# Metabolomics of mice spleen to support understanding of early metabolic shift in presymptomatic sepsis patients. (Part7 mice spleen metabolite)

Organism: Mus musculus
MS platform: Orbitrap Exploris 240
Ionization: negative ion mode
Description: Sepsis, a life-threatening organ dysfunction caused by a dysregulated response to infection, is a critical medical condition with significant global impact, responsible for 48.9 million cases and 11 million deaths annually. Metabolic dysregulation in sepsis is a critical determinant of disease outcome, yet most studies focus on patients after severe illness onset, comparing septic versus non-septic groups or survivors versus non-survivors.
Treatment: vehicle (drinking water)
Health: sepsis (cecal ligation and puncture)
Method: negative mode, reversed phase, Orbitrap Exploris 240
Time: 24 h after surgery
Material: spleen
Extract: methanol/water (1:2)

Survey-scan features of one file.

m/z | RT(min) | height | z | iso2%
229.083 | 4.42 | 1.7e5 | - | -
329.220 | 4.42 | 8.9e4 | - | -
305.939 | 4.42 | 8.4e4 | - | -
425.922 | 4.42 | 7.5e4 | - | -
370.994 | 4.42 | 7.2e4 | - | -
315.968 | 4.43 | 1.2e5 | - | -
359.230 | 4.43 | 9.4e4 | - | -
386.113 | 4.43 | 7.9e4 | - | -
359.157 | 4.43 | 6.9e4 | - | -
400.181 | 4.43 | 6.6e4 | - | -
231.099 | 4.45 | 5.8e5 | 1 | -
349.988 | 4.45 | 3.7e5 | - | -
213.088 | 4.45 | 3.1e5 | - | -
731.383 | 4.45 | 1.4e5 | 2 | -
329.930 | 4.45 | 1.1e5 | - | -
303.982 | 4.45 | 7.2e4 | - | -
304.990 | 4.45 | 6.7e4 | - | -
217.083 | 4.46 | 2.2e5 | - | -
339.959 | 4.46 | 1.8e5 | - | -
185.057 | 4.46 | 7.8e4 | - | -
116.072 | 4.46 | 7.5e4 | - | -
653.317 | 4.47 | 5.6e5 | 1 | -
364.003 | 4.47 | 4.4e5 | 1 | -
353.974 | 4.47 | 2.8e5 | - | -
173.093 | 4.47 | 2.2e5 | - | -
316.036 | 4.47 | 2.1e5 | - | -
306.008 | 4.47 | 1.6e5 | - | -
274.105 | 4.47 | 1.5e5 | - | -
343.946 | 4.47 | 1.1e5 | - | -
343.210 | 4.47 | 8.8e4 | - | -
355.971 | 4.47 | 8.4e4 | - | -
345.943 | 4.47 | 7.9e4 | - | -
317.998 | 4.47 | 7.8e4 | - | -
308.977 | 4.47 | 7.7e4 | - | -
526.096 | 4.47 | 7.6e4 | - | -
319.006 | 4.47 | 7.3e4 | - | -
336.859 | 4.48 | 1.6e5 | 1 | -
408.086 | 4.48 | 1.1e5 | - | -
453.084 | 4.48 | 8.7e4 | - | -
128.878 | 4.48 | 8.4e4 | - | -
136.863 | 4.48 | 7.0e4 | - | -
332.146 | 4.49 | 2.7e5 | 1 | -
136.910 | 4.49 | 1.7e5 | - | -
258.182 | 4.49 | 1.5e5 | - | -
126.881 | 4.49 | 1.4e5 | - | -
180.900 | 4.49 | 1.2e5 | - | -
170.871 | 4.49 | 1.1e5 | - | -
155.874 | 4.49 | 1.0e5 | - | -
187.861 | 4.49 | 6.8e4 | - | -
172.868 | 4.49 | 6.7e4 | - | -
386.241 | 4.49 | 6.6e4 | - | -
464.263 | 4.50 | 6.3e5 | 1 | -
346.056 | 4.50 | 5.0e5 | 1 | -
316.163 | 4.50 | 4.8e5 | - | -
354.178 | 4.50 | 4.3e5 | - | -
387.200 | 4.50 | 6.5e4 | - | -
665.064 | 4.51 | 3.2e5 | 1 | 29
257.078 | 4.51 | 2.2e5 | - | -
67.906 | 4.51 | 1.4e5 | - | -
664.057 | 4.51 | 1.3e5 | - | -
260.125 | 4.51 | 1.3e5 | - | -
329.220 | 4.51 | 1.3e5 | - | -
360.141 | 4.51 | 1.2e5 | - | -
376.003 | 4.51 | 1.1e5 | - | -
343.995 | 4.51 | 1.1e5 | - | -
633.127 | 4.51 | 1.1e5 | - | -
365.975 | 4.51 | 1.0e5 | - | -
247.094 | 4.52 | 1.9e5 | - | -
247.963 | 4.52 | 1.0e5 | - | -
237.934 | 4.52 | 8.2e4 | - | -
162.839 | 4.54 | 3.0e5 | - | -
160.842 | 4.54 | 2.6e5 | - | -
215.868 | 4.54 | 1.8e5 | - | -
125.873 | 4.54 | 1.7e5 | - | -
137.899 | 4.54 | 1.3e5 | - | -
127.870 | 4.54 | 1.1e5 | - | -
164.836 | 4.54 | 9.4e4 | - | -
423.248 | 4.54 | 8.4e4 | - | -
219.845 | 4.54 | 7.3e4 | - | -
429.247 | 4.55 | 3.3e5 | 1 | -
373.209 | 4.55 | 2.4e5 | 1 | -
387.225 | 4.55 | 2.3e5 | - | -
456.221 | 4.55 | 1.9e5 | 1 | -
244.130 | 4.55 | 1.6e5 | - | -
248.925 | 4.55 | 1.5e5 | - | -
344.031 | 4.55 | 1.3e5 | - | -
217.866 | 4.55 | 1.2e5 | - | -
250.922 | 4.55 | 9.4e4 | - | -
197.902 | 4.55 | 8.8e4 | - | -
287.136 | 4.55 | 8.3e4 | - | -
334.003 | 4.55 | 7.0e4 | - | -
369.979 | 4.55 | 7.0e4 | - | -
135.902 | 4.56 | 4.0e5 | - | -
163.941 | 4.56 | 9.0e4 | - | -
276.899 | 4.56 | 8.3e4 | - | -
225.897 | 4.57 | 4.9e5 | 1 | 31
286.141 | 4.57 | 4.0e5 | 1 | -
108.020 | 4.57 | 3.3e5 | - | -
414.283 | 4.57 | 3.1e5 | - | -
296.956 | 4.57 | 3.1e5 | 1 | -
